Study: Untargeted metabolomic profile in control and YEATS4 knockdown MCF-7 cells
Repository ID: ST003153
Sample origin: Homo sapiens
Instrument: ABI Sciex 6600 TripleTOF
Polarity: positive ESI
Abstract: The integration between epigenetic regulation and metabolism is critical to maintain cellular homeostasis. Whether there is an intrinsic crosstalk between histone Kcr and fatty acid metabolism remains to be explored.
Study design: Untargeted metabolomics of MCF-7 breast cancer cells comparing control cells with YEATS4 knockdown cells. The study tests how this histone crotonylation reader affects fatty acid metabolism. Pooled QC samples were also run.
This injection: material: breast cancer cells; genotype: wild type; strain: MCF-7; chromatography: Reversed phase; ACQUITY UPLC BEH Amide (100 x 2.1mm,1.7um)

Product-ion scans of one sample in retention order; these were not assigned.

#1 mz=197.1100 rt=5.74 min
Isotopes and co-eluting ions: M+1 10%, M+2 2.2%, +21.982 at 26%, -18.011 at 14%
41.041 <1>
42.034 <3>
43.018 <1>
56.049 <2>
59.060 <2>
68.050 <8>
71.953 <1>
81.049 <2>
82.053 <3>
83.062 <14>
93.049 <9>
95.063 <84>
110.073 <100>
112.087 <2>
121.043 <2>
134.079 <1>
152.086 <2>
179.097 <1>

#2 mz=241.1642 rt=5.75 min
42.033 <2>
42.977 <2>
44.048 <2>
56.965 <2>
58.067 <16>
62.981 <2>
68.053 <3>
70.068 <3>
83.049 <3>
84.083 <10>
85.070 <2>
86.100 <3>
93.045 <3>
95.060 <8>
95.947 <2>
98.978 <48>
104.112 <5>
110.076 <8>
128.110 <9>
144.107 <3>
166.070 <3>
168.110 <3>
196.107 <6>
196.970 <3>
213.173 <3>
213.997 <3>
223.981 <3>
241.163 <100>

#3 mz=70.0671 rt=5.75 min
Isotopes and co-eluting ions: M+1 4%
40.299 <33>
40.949 <29>
43.949 <29>
50.757 <33>
53.381 <29>
53.798 <29>
54.156 <33>
54.713 <29>
54.922 <29>
55.096 <29>
55.910 <29>
56.234 <29>
56.922 <29>
57.027 <29>
57.380 <29>
57.539 <29>
57.741 <29>
58.083 <29>
58.228 <29>
58.590 <29>
58.912 <29>
59.612 <29>
60.088 <29>
61.067 <29>
61.349 <33>
62.040 <29>
67.115 <33>
70.069 <100>

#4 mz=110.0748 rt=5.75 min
41.029 <17>
41.909 <17>
42.033 <17>
43.042 <17>
45.920 <17>
46.939 <17>
47.983 <17>
51.070 <17>
51.931 <17>
54.001 <17>
54.954 <17>
55.055 <17>
56.051 <80>
57.914 <17>
59.905 <17>
61.079 <17>
62.085 <17>
65.056 <17>
66.035 <40>
67.031 <20>
69.046 <40>
80.053 <40>
81.050 <40>
82.053 <40>
83.063 <100>
93.051 <80>
105.093 <20>
110.076 <20>

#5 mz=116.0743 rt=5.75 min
41.041 <3>
42.032 <1>
43.055 <3>
68.051 <3>
70.067 <100>
99.056 <2>

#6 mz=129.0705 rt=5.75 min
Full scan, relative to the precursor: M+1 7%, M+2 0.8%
43.042 <1>
56.050 <22>
61.974 <1>
66.036 <7>
83.063 <100>
84.964 <1>

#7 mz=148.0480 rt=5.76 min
44.981 <3>
46.996 <18>
56.052 <2>
62.982 <2>
74.007 <100>
83.063 <5>
88.024 <7>
102.002 <8>
120.015 <3>
148.048 <2>

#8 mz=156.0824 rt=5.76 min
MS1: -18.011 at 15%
41.040 <2>
42.034 <2>
43.018 <1>
45.031 <1>
56.051 <7>
56.967 <1>
66.035 <2>
67.044 <1>
68.050 <6>
69.046 <3>
70.067 <7>
74.007 <14>
81.048 <10>
82.054 <23>
83.062 <55>
84.047 <1>
87.048 <2>
93.046 <37>
95.063 <6>
96.060 <32>
102.002 <2>
110.075 <100>
111.060 <2>
120.012 <2>
138.094 <4>

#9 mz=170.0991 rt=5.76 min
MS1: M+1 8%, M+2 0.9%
41.040 <1>
56.050 <10>
66.036 <1>
67.043 <3>
68.051 <7>
80.050 <2>
81.046 <10>
82.069 <1>
83.063 <53>
93.045 <3>
95.063 <3>
96.070 <26>
97.077 <13>
107.064 <2>
109.079 <18>
124.092 <100>
125.074 <2>

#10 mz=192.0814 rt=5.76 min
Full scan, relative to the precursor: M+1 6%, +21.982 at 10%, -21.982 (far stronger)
41.042 <7>
44.048 <7>
55.016 <7>
56.049 <21>
71.014 <7>
72.083 <7>
79.031 <7>
81.050 <14>
82.072 <7>
83.062 <28>
86.989 <7>
93.043 <7>
94.123 <7>
96.069 <21>
97.078 <14>
100.078 <14>
107.060 <7>
109.085 <7>
113.867 <7>
124.089 <100>
128.019 <14>
129.069 <6>
129.968 <6>
132.003 <6>
134.057 <7>
136.090 <7>
146.084 <7>
190.049 <7>

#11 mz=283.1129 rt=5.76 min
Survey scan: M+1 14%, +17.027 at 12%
47.016 <33>
70.068 <67>
81.049 <67>
84.968 <33>
86.090 <33>
113.073 <33>
119.001 <33>
122.081 <67>
123.061 <67>
138.005 <33>
139.110 <33>
141.989 <100>
143.012 <67>
144.053 <67>
155.049 <100>
169.081 <29>
170.908 <29>
171.894 <29>
173.083 <29>
179.050 <29>
194.095 <33>
200.104 <33>
222.218 <33>
238.078 <33>
249.057 <67>
253.962 <33>
266.051 <33>
281.181 <33>

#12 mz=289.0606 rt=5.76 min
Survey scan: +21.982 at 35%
46.999 <12>
60.046 <12>
62.980 <12>
70.067 <23>
71.064 <12>
72.081 <23>
73.088 <12>
86.065 <12>
91.872 <12>
95.906 <12>
96.069 <12>
97.082 <12>
110.075 <23>
112.027 <23>
113.069 <12>
114.063 <12>
116.018 <47>
128.959 <35>
132.944 <12>
140.020 <47>
158.036 <47>
175.121 <35>
176.132 <23>
186.026 <100>
214.024 <23>
215.055 <23>
229.967 <23>
243.054 <35>

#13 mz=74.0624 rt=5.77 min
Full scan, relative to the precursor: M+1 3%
40.007 <21>
40.976 <21>
42.036 <25>
43.018 <25>
44.050 <50>
44.921 <21>
45.975 <21>
46.985 <21>
48.914 <21>
50.981 <21>
52.924 <21>
53.997 <25>
54.730 <50>
54.913 <21>
56.053 <75>
56.719 <21>
57.035 <100>
57.265 <21>
57.672 <21>
58.761 <21>
58.906 <21>
59.038 <25>
59.587 <21>
59.942 <21>
60.541 <21>
62.030 <21>
62.307 <21>
62.523 <21>

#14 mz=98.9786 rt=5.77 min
41.027 <75>
42.035 <100>
43.037 <75>
44.927 <21>
49.021 <21>
49.922 <21>
53.040 <21>
54.037 <50>
54.987 <100>
55.957 <50>
56.968 <75>
58.028 <25>
58.976 <21>
61.028 <21>
62.030 <21>
62.945 <25>
68.996 <21>
70.058 <21>
70.939 <21>
71.954 <75>
72.086 <21>
72.932 <21>
73.075 <21>
76.871 <21>
79.052 <21>
80.978 <50>
82.008 <25>
98.978 <25>

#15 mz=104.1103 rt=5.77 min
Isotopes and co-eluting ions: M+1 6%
40.940 <2>
41.041 <2>
42.039 <2>
43.019 <4>
44.051 <22>
44.901 <2>
45.033 <42>
48.954 <2>
53.997 <2>
55.000 <2>
56.053 <2>
57.891 <2>
58.066 <100>
59.075 <7>
60.083 <89>
63.968 <2>
67.038 <2>
67.939 <2>
68.944 <2>
72.052 <2>
74.933 <2>
77.005 <2>
78.042 <2>
79.995 <2>
82.053 <2>
84.084 <2>
95.025 <2>
104.111 <7>

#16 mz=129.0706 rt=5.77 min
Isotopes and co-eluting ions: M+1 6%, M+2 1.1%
42.035 <1>
43.042 <2>
56.050 <22>
66.035 <7>
83.063 <100>

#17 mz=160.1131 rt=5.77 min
41.039 <4>
42.032 <4>
43.019 <7>
44.051 <7>
44.984 <4>
53.042 <4>
55.057 <22>
56.051 <35>
57.049 <4>
59.049 <11>
60.058 <11>
62.982 <18>
66.037 <7>
68.050 <7>
70.067 <11>
72.083 <18>
73.069 <4>
80.050 <11>
81.053 <4>
82.069 <7>
83.063 <100>
84.051 <4>
84.964 <4>
86.010 <7>
88.022 <4>
100.075 <93>
101.062 <18>
114.039 <11>

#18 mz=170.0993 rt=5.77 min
42.034 <1>
56.051 <9>
67.043 <3>
68.051 <7>
80.053 <1>
81.048 <9>
82.054 <2>
83.063 <61>
93.047 <3>
95.064 <4>
96.071 <28>
97.080 <13>
107.061 <2>
109.080 <17>
124.090 <100>
125.074 <3>

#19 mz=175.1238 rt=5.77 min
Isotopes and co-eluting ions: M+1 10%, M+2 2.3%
60.057 <9>
68.052 <1>
70.067 <100>
71.052 <1>
81.045 <2>
83.062 <3>
84.082 <2>
96.071 <1>
97.075 <1>
98.062 <1>
109.079 <1>
112.080 <3>
116.074 <3>
124.090 <11>
130.098 <1>

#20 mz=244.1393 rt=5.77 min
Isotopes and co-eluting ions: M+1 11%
70.065 <100>
72.086 <2>
83.062 <1>
84.046 <10>
101.075 <3>
115.091 <3>
123.078 <1>
130.055 <29>
147.078 <6>
157.069 <1>
208.119 <1>

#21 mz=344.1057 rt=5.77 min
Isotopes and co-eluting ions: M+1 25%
70.069 <5>
86.095 <3>
98.985 <9>
110.072 <3>
116.070 <1>
123.078 <1>
129.087 <1>
130.053 <4>
141.071 <3>
147.078 <3>
153.072 <3>
165.074 <3>
175.000 <3>
178.864 <3>
183.156 <4>
197.047 <17>
202.079 <3>
215.049 <3>
217.983 <3>
225.080 <9>
231.104 <3>
241.075 <6>
269.065 <22>
280.089 <5>
298.096 <5>
326.092 <35>
327.093 <3>
344.102 <100>

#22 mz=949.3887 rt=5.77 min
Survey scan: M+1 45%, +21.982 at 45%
70.067 <1>
74.007 <1>
91.889 <1>
100.979 <1>
162.026 <1>
185.049 <1>
203.065 <1>
214.954 <1>
229.956 <1>
263.128 <1>
282.191 <1>
353.654 <1>
358.991 <1>
365.104 <1>
380.168 <1>
384.000 <1>
556.127 <1>
561.509 <1>
567.509 <1>
574.767 <1>
590.213 <1>
667.833 <1>
733.823 <1>
755.208 <1>
760.307 <1>
783.940 <1>
795.901 <1>
949.379 <100>

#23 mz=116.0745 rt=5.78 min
43.057 <2>
68.053 <2>
70.068 <100>

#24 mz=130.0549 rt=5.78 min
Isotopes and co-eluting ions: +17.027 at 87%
41.041 <43>
42.039 <2>
43.041 <5>
44.015 <7>
45.038 <5>
45.900 <2>
48.021 <2>
55.017 <2>
56.050 <77>
57.054 <16>
58.064 <2>
59.031 <2>
60.058 <2>
61.032 <2>
62.062 <2>
64.000 <2>
66.041 <5>
67.040 <12>
68.027 <2>
70.069 <40>
71.056 <2>
82.055 <2>
83.062 <29>
84.066 <100>
85.031 <7>
89.026 <2>
103.059 <2>
130.055 <2>

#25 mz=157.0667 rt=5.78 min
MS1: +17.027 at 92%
40.930 <9>
41.040 <9>
43.019 <31>
44.050 <9>
45.033 <21>
50.002 <9>
54.985 <31>
56.051 <51>
68.052 <10>
70.071 <31>
71.040 <10>
81.049 <10>
82.053 <79>
83.062 <75>
84.064 <100>
87.045 <10>
88.047 <10>
93.047 <10>
94.048 <31>
96.053 <10>
97.063 <21>
98.979 <31>
100.116 <10>
105.074 <10>
110.077 <21>
111.073 <93>
139.097 <31>
139.998 <10>

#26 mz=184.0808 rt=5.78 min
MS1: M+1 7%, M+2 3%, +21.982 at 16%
43.043 <1>
45.033 <8>
56.052 <5>
58.065 <3>
59.079 <1>
60.083 <13>
69.048 <1>
70.068 <4>
71.074 <34>
71.953 <1>
72.077 <1>
80.976 <4>
83.003 <7>
84.087 <3>
86.099 <100>
95.053 <1>
97.041 <1>
98.987 <45>
101.014 <4>
104.106 <7>
110.060 <1>
111.008 <4>
121.038 <1>
124.064 <1>
125.003 <91>
129.076 <1>
166.074 <4>
184.081 <5>

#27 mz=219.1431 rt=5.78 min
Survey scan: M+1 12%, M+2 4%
56.050 <1>
65.042 <1>
67.057 <3>
70.069 <1>
74.025 <2>
84.083 <100>
85.063 <2>
86.097 <2>
90.059 <1>
98.979 <3>
102.090 <2>
113.063 <1>
114.055 <1>
125.005 <2>
129.107 <9>
130.093 <7>
139.095 <2>
146.035 <2>
147.120 <2>
156.104 <1>
159.101 <1>

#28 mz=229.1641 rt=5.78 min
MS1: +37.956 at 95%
42.033 <1>
55.017 <1>
58.065 <12>
59.076 <1>
60.084 <5>
68.051 <4>
70.067 <100>
72.082 <2>
72.963 <1>
84.084 <5>
86.061 <2>
95.044 <1>
96.085 <2>
97.082 <1>
98.065 <2>
110.051 <1>
113.063 <1>
114.055 <9>
116.073 <2>
124.078 <5>
126.096 <2>
128.954 <3>
129.103 <1>
130.096 <1>
132.067 <1>
142.091 <84>
170.087 <4>
229.164 <49>

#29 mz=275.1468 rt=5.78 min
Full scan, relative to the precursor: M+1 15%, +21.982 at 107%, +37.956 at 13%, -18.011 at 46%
41.038 <2>
61.948 <2>
70.068 <6>
83.062 <31>
84.048 <50>
84.964 <4>
98.975 <2>
101.077 <4>
102.055 <2>
104.013 <2>
109.033 <2>
110.064 <2>
112.047 <4>
114.057 <4>
128.087 <4>
128.957 <100>
129.069 <27>
130.055 <22>
142.088 <8>
147.086 <6>
167.088 <4>
178.067 <4>
188.014 <6>
212.110 <4>
213.099 <4>
240.114 <6>
241.099 <4>
257.137 <8>

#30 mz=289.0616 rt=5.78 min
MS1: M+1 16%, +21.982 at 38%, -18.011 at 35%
44.979 <20>
55.024 <20>
62.966 <20>
70.072 <40>
83.065 <20>
84.047 <60>
86.997 <20>
100.026 <20>
112.026 <80>
116.020 <40>
128.959 <40>
129.155 <40>
130.050 <80>
132.017 <20>
140.021 <60>
141.076 <20>
144.933 <20>
146.036 <20>
146.923 <40>
150.022 <20>
154.058 <20>
156.055 <40>
158.040 <40>
165.164 <20>
186.025 <100>
214.026 <40>
215.051 <40>
243.060 <40>

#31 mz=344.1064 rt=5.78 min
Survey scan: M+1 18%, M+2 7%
45.037 <4>
70.064 <7>
86.100 <6>
98.984 <9>
107.029 <2>
112.084 <2>
116.073 <4>
119.051 <2>
120.076 <2>
122.028 <2>
128.929 <2>
133.092 <2>
140.018 <4>
141.997 <4>
153.074 <4>
165.066 <4>
194.092 <4>
197.042 <12>
216.841 <4>
225.082 <9>
231.110 <4>
241.073 <4>
269.065 <13>
280.091 <6>
298.101 <9>
326.092 <45>
327.090 <4>
344.107 <100>

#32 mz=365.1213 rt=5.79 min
66.023 <3>
70.064 <3>
100.074 <5>
113.018 <3>
116.018 <3>
120.007 <3>
121.983 <3>
141.989 <5>
162.027 <3>
183.159 <3>
185.043 <48>
187.091 <3>
203.057 <100>
219.084 <8>
225.078 <3>
235.079 <3>
239.004 <3>
248.029 <3>
248.828 <3>
269.065 <3>
280.093 <3>
297.846 <3>
301.237 <3>
326.097 <5>
334.307 <3>
343.192 <3>
344.099 <8>
347.200 <5>

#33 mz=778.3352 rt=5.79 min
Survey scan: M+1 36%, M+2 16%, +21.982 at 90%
47.923 <1>
121.132 <2>
164.030 <1>
185.047 <2>
191.046 <1>
203.055 <3>
273.014 <1>
329.262 <1>
365.115 <2>
386.223 <1>
476.321 <1>
511.661 <1>
564.803 <1>
591.969 <1>
592.526 <1>
602.492 <1>
629.248 <1>
634.073 <1>
656.473 <1>
659.234 <1>
669.860 <1>
673.287 <2>
691.285 <2>
697.295 <1>
723.337 <1>
748.345 <1>
760.318 <1>
778.331 <100>

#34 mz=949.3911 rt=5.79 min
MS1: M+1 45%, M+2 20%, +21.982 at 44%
45.914 <1>
96.052 <1>
189.871 <1>
223.899 <1>
237.843 <1>
238.755 <1>
243.894 <1>
287.051 <1>
381.471 <1>
393.451 <1>
431.141 <1>
433.996 <1>
448.083 <1>
468.090 <1>
487.181 <1>
516.591 <1>
554.930 <1>
578.408 <1>
590.182 <1>
594.841 <1>
630.786 <1>
643.952 <1>
674.243 <1>
718.553 <1>
739.789 <1>
778.327 <11>
946.427 <2>
949.383 <100>

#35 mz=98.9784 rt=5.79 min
41.024 <14>
42.035 <100>
43.019 <28>
44.063 <12>
47.998 <12>
50.967 <12>
53.013 <12>
53.917 <12>
54.990 <55>
56.050 <12>
56.971 <28>
58.058 <12>
59.959 <12>
60.933 <12>
69.975 <12>
71.070 <12>
71.954 <55>
74.038 <12>
74.888 <12>
79.067 <12>
81.049 <14>
82.054 <14>
86.943 <12>
87.116 <12>
88.907 <12>
92.067 <12>
96.096 <12>

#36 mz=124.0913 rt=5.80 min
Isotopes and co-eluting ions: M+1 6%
42.034 <100>
56.050 <5>
58.068 <2>
59.072 <2>
68.052 <3>
69.049 <2>
80.048 <2>
81.047 <3>
82.055 <2>
83.062 <7>
95.066 <2>
107.064 <2>
109.065 <2>
124.092 <3>

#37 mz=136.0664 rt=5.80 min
41.040 <3>
43.029 <3>
44.956 <3>
46.046 <3>
49.026 <3>
55.032 <7>
56.055 <14>
65.016 <3>
67.028 <14>
68.028 <3>
68.980 <3>
70.031 <3>
70.992 <3>
73.061 <3>
73.959 <3>
82.044 <3>
84.047 <100>
85.026 <3>
90.063 <3>
91.057 <10>
92.027 <14>
94.044 <3>
107.055 <3>
109.014 <17>
119.038 <77>
130.055 <3>
131.933 <3>
136.066 <33>

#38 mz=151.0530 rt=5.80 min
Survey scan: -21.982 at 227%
40.046 <43>
45.035 <50>
46.996 <43>
48.988 <100>
49.947 <50>
50.079 <43>
52.973 <43>
54.022 <43>
55.087 <43>
56.912 <43>
62.018 <43>
63.068 <43>
63.902 <43>
65.896 <43>
66.981 <43>
69.922 <43>
76.007 <50>
77.005 <50>
91.052 <50>
94.042 <100>
101.860 <43>
103.021 <43>
104.084 <43>
106.072 <43>
107.073 <50>
119.041 <50>
135.062 <50>
136.064 <100>

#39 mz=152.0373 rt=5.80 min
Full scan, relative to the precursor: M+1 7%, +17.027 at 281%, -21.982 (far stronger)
43.988 <17>
50.994 <17>
54.968 <17>
62.015 <17>
63.010 <17>
65.042 <40>
66.884 <17>
68.051 <17>
72.046 <17>
73.997 <17>
77.040 <40>
77.882 <17>
79.054 <40>
79.927 <17>
80.873 <17>
83.051 <17>
83.941 <17>
85.054 <17>
93.062 <40>
106.072 <40>
107.074 <100>
111.885 <17>
113.149 <17>
115.059 <17>
116.158 <17>
134.066 <100>
135.076 <20>
136.826 <20>

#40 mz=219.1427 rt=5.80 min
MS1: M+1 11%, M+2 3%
56.050 <3>
67.053 <2>
70.067 <3>
72.084 <2>
84.083 <100>
85.068 <2>
98.978 <3>
111.099 <2>
129.106 <12>
130.090 <13>
139.092 <3>
147.119 <2>

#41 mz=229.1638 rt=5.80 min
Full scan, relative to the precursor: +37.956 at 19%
58.067 <14>
59.075 <4>
60.082 <16>
68.052 <4>
70.067 <100>
84.083 <2>
96.083 <3>
98.061 <1>
114.059 <9>
116.079 <1>
124.080 <8>
126.095 <2>
142.091 <76>
170.090 <1>

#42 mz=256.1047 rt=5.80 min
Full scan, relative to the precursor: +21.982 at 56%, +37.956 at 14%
45.036 <10>
55.957 <19>
58.068 <19>
60.087 <10>
70.067 <48>
86.098 <63>
89.059 <10>
96.084 <10>
98.102 <10>
98.979 <10>
104.111 <48>
110.072 <10>
114.060 <29>
116.076 <10>
123.058 <29>
124.059 <29>
125.000 <72>
127.031 <10>
138.157 <10>
142.090 <66>
153.045 <10>
166.072 <100>
179.012 <19>
184.083 <19>
193.099 <10>
194.107 <10>
229.158 <78>
240.064 <10>

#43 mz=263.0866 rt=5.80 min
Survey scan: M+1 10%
49.993 <13>
55.978 <13>
60.002 <15>
86.098 <100>
104.990 <15>
123.061 <15>
142.038 <15>
143.055 <15>
158.005 <15>
159.977 <15>
161.958 <15>
164.032 <15>
165.839 <13>
166.061 <13>
168.873 <13>
169.998 <13>
176.002 <13>
177.191 <13>
179.018 <13>
180.176 <13>
181.068 <13>
182.952 <13>
183.118 <13>
183.797 <13>
196.044 <15>
204.008 <100>
212.194 <15>
219.830 <15>

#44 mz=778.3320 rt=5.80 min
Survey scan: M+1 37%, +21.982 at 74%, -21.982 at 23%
78.010 <6>
98.951 <6>
157.140 <6>
168.805 <6>
208.190 <6>
218.106 <6>
247.304 <6>
253.853 <6>
273.228 <11>
290.296 <6>
318.213 <6>
337.192 <6>
359.090 <6>
371.193 <6>
381.093 <6>
424.832 <11>
442.151 <17>
451.362 <6>
461.184 <6>
468.395 <6>
478.566 <6>
489.359 <6>
527.164 <22>
528.161 <17>
550.148 <11>
610.207 <17>
718.219 <17>
778.320 <100>

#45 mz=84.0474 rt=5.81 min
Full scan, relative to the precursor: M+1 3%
40.019 <2>
41.041 <47>
42.035 <42>
43.008 <4>
44.017 <7>
48.951 <2>
50.010 <2>
51.009 <2>
53.029 <2>
54.013 <2>
54.891 <2>
55.023 <7>
56.050 <100>
57.020 <2>
60.951 <2>
61.931 <2>
66.035 <2>
67.042 <2>
67.998 <2>
71.012 <2>
73.067 <2>
76.940 <2>
81.895 <2>
84.047 <35>

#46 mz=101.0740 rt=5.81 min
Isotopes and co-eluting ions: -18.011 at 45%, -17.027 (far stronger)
41.040 <16>
41.983 <2>
43.057 <2>
46.928 <2>
48.068 <2>
51.921 <2>
52.934 <2>
53.999 <2>
55.018 <4>
56.051 <100>
57.978 <2>
59.073 <2>
60.057 <2>
66.050 <2>
66.891 <2>
67.043 <2>
68.881 <2>
69.027 <2>
72.106 <2>
72.999 <2>
76.880 <2>
77.092 <2>
78.966 <2>
79.917 <2>
83.063 <2>
84.046 <15>
85.876 <2>
94.862 <2>

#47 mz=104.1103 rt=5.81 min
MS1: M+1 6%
41.042 <8>
41.914 <4>
42.033 <4>
43.017 <12>
44.051 <33>
45.033 <72>
49.045 <4>
52.033 <4>
52.896 <4>
54.992 <4>
56.051 <12>
57.024 <4>
58.066 <100>
59.074 <21>
60.082 <95>
62.933 <4>
64.945 <4>
65.094 <4>
68.050 <4>
69.037 <4>
71.069 <4>
76.984 <4>
78.076 <4>
80.966 <4>
84.051 <4>
87.090 <4>
90.875 <4>
104.109 <12>

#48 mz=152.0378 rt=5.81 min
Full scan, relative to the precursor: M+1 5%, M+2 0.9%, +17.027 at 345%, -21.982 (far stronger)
56.050 <9>
84.047 <100>
130.052 <1>

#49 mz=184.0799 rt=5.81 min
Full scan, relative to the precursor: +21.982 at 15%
41.011 <2>
43.033 <2>
45.035 <8>
48.016 <2>
51.941 <2>
53.007 <2>
54.894 <2>
56.050 <3>
59.076 <3>
60.083 <15>
70.046 <3>
71.075 <44>
80.977 <5>
83.003 <5>
84.998 <5>
86.098 <96>
98.987 <54>
101.007 <8>
104.109 <5>
111.008 <10>
111.955 <2>
112.928 <2>
114.880 <2>
125.003 <100>
149.036 <3>
166.078 <3>
168.056 <3>
184.081 <3>

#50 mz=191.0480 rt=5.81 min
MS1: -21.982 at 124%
44.049 <32>
45.048 <13>
56.049 <13>
62.062 <13>
62.983 <46>
71.073 <13>
71.985 <13>
83.054 <6>
84.047 <100>
86.103 <6>
87.051 <6>
101.003 <6>
102.055 <6>
110.982 <6>
112.046 <6>
125.003 <13>
128.073 <13>
130.060 <6>
131.872 <6>
132.080 <6>
134.942 <6>
148.120 <6>
156.053 <6>
162.830 <6>
166.050 <6>
173.042 <13>
174.083 <6>
191.049 <32>

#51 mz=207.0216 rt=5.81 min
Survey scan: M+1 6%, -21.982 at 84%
58.067 <100>
74.034 <50>
79.987 <50>
84.052 <50>
87.089 <50>
138.013 <43>
138.832 <43>
138.954 <43>
141.048 <43>
145.974 <43>
146.076 <43>
146.176 <43>
147.023 <43>
148.123 <43>
150.047 <43>
150.807 <43>
151.054 <43>
158.109 <50>
159.964 <43>
163.016 <43>
169.165 <43>
170.022 <43>
170.827 <43>
170.941 <43>
171.828 <43>
172.880 <43>
173.044 <43>
173.999 <43>
